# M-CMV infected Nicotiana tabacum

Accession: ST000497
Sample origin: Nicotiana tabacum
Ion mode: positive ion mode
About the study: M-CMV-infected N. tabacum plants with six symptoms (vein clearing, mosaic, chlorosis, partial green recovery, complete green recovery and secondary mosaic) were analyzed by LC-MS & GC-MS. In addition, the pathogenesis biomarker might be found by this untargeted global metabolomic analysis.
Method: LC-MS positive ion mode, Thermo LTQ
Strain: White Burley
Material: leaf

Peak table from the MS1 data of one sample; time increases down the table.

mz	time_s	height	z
276.2	155	1.9e4	-
263.3	155	1.4e4	-
258.2	156	1.8e4	-
426.1	156	1.5e4	-
252.1	156	4.1e4	-
234.1	156	3.5e4	-
143.1	156	2.7e4	-
296.0	156	2.4e4	-
129.0	156	1.9e4	-
227.2	157	6.7e4	-
214.0	157	6.0e4	-
219.1	157	5.1e4	-
179.1	157	3.5e4	-
213.1	157	3.0e4	-
220.1	157	3.0e4	-
215.0	157	3.0e4	-
251.2	157	2.7e4	-
249.1	157	1.8e4	-
250.2	157	1.5e4	-
225.1	157	3.9e4	-
228.1	157	2.0e4	-
222.2	157	1.9e4	-
461.4	157	1.6e4	-
256.2	157	1.5e4	-
604.7	157	1.5e4	-
221.2	158	6.9e4	-
306.3	158	3.5e4	1
265.2	158	2.6e4	-
290.6	158	2.4e4	-
363.3	158	2.4e4	-
450.2	158	2.0e4	1
387.3	158	2.0e4	-
248.1	158	1.6e4	-
456.4	158	1.6e4	-
294.2	158	1.5e4	-
289.2	158	2.3e4	-
469.2	158	1.6e4	-
458.1	158	1.6e4	-
336.1	159	5.0e4	-
300.0	159	4.7e4	-
435.3	159	3.4e4	1
557.8	159	3.0e4	-
440.3	159	2.5e4	-
365.2	159	2.5e4	-
421.2	159	2.4e4	-
427.0	159	2.2e4	1
237.2	159	2.0e4	-
352.4	159	1.8e4	-
581.0	159	1.6e4	-
412.2	159	1.4e4	-
254.2	159	7.5e4	-
329.3	159	7.2e4	1
190.2	159	5.6e4	-
374.5	159	4.2e4	-
573.8	159	3.9e4	-
439.1	159	3.1e4	-
577.2	159	3.0e4	1
401.1	159	2.7e4	-
357.4	159	2.4e4	-
351.5	159	2.4e4	-
364.6	159	2.4e4	-
441.2	159	2.1e4	-
407.2	159	1.8e4	-
438.1	159	1.4e4	-
576.1	159	1.4e4	-
434.1	159	3.8e4	-
573.3	159	3.7e4	-
373.3	159	3.5e4	-
590.1	159	3.0e4	-
593.2	159	1.7e4	-
366.2	159	1.6e4	-
589.5	159	1.6e4	-
443.0	159	1.6e4	-
470.4	159	1.6e4	-
565.1	159	1.4e4	-
591.3	160	5.3e4	1
258.1	160	4.6e4	-
413.3	160	3.5e4	1
387.0	160	3.3e4	-
628.3	160	3.0e4	-
381.5	160	3.0e4	-
259.1	160	2.5e4	-
594.2	160	2.4e4	-
319.1	160	2.4e4	-
268.2	160	2.1e4	-
347.8	160	1.9e4	-
452.4	160	1.9e4	-
614.3	160	1.8e4	-
433.1	160	1.7e4	-
457.0	160	1.6e4	-
598.2	160	1.5e4	-
607.0	160	6.3e4	1
575.1	160	4.7e4	-
216.3	160	4.1e4	-
366.7	160	3.7e4	-
609.2	160	3.2e4	1
605.4	160	2.5e4	-
611.2	160	1.8e4	-
775.1	160	1.7e4	-
382.3	160	1.5e4	-
612.2	160	1.5e4	-
110.0	160	1.5e4	-
367.3	161	4.8e4	-
206.2	161	4.1e4	-
245.1	161	3.7e4	-
596.8	161	2.7e4	1
453.2	161	2.0e4	-
423.3	161	2.0e4	-
501.3	161	2.0e4	-
595.9	161	1.7e4	-
422.1	161	1.6e4	-
493.4	161	4.2e4	1
316.1	161	3.3e4	1
302.1	161	3.0e4	-
300.3	161	1.9e4	-
451.2	161	1.7e4	-
229.2	161	1.4e4	-
150.1	161	6.6e4	-
105.2	161	4.8e4	-
117.0	161	1.7e4	-
174.1	162	3.0e4	-
363.2	162	2.6e4	-
266.2	162	2.1e4	-
80.2	162	1.5e4	-
195.0	162	6.4e4	-
333.1	162	5.2e4	-
499.2	162	3.2e4	-
328.4	162	2.7e4	-
407.2	162	2.0e4	-
274.3	162	1.7e4	-
725.8	162	1.5e4	-
157.1	162	1.5e4	-
227.2	163	3.6e4	-
334.3	163	3.0e4	-
725.4	163	2.2e4	-
336.2	163	1.8e4	1
158.2	163	1.6e4	-
357.5	163	4.7e4	-
348.3	163	3.2e4	1
152.1	163	3.1e4	-
246.1	163	2.0e4	-
713.5	163	1.7e4	1
448.2	163	1.5e4	-
228.2	163	1.4e4	-
212.2	163	4.2e4	-
295.2	163	4.0e4	-
762.5	163	2.7e4	-
209.2	164	2.6e4	-
165.0	164	2.2e4	-
290.4	164	2.2e4	-
236.1	164	7.2e4	1
265.2	164	3.4e4	-
210.1	164	3.4e4	-
457.3	164	2.7e4	1
235.3	164	1.9e4	-
358.3	164	1.6e4	-
190.1	165	3.2e4	-
440.2	165	2.4e4	-
351.8	165	1.9e4	-
129.1	165	1.7e4	-
441.2	165	1.6e4	-
445.3	165	1.5e4	-
716.3	165	1.5e4	1
155.1	165	1.4e4	-
156.2	165	1.3e4	-
519.2	165	1.4e4	-
326.2	166	2.2e4	-
423.3	166	1.5e4	-
377.4	166	3.8e4	-
483.8	166	3.1e4	1
378.4	166	2.4e4	-
332.6	166	1.9e4	-
489.3	166	1.8e4	-
259.6	166	1.6e4	-
446.4	166	1.5e4	-
293.0	166	1.4e4	-
508.1	166	8.0e4	1
480.0	166	5.5e4	1
230.3	166	4.2e4	-
282.8	166	4.0e4	-
482.5	166	2.8e4	-
233.2	166	2.8e4	-
368.2	166	2.4e4	-
998.5	166	2.2e4	-
382.4	166	1.5e4	-
358.9	166	1.4e4	-
653.1	166	1.4e4	-
82.8	167	7.6e4	-
851.8	167	7.0e4	-
232.1	167	5.4e4	-
849.8	167	4.6e4	1
284.0	167	4.1e4	-
853.9	167	4.0e4	-
590.1	167	3.0e4	-
260.1	167	2.9e4	-
486.1	167	2.8e4	-
618.3	167	2.7e4	-
333.2	167	2.4e4	-
425.4	167	2.3e4	-
285.1	167	2.3e4	-
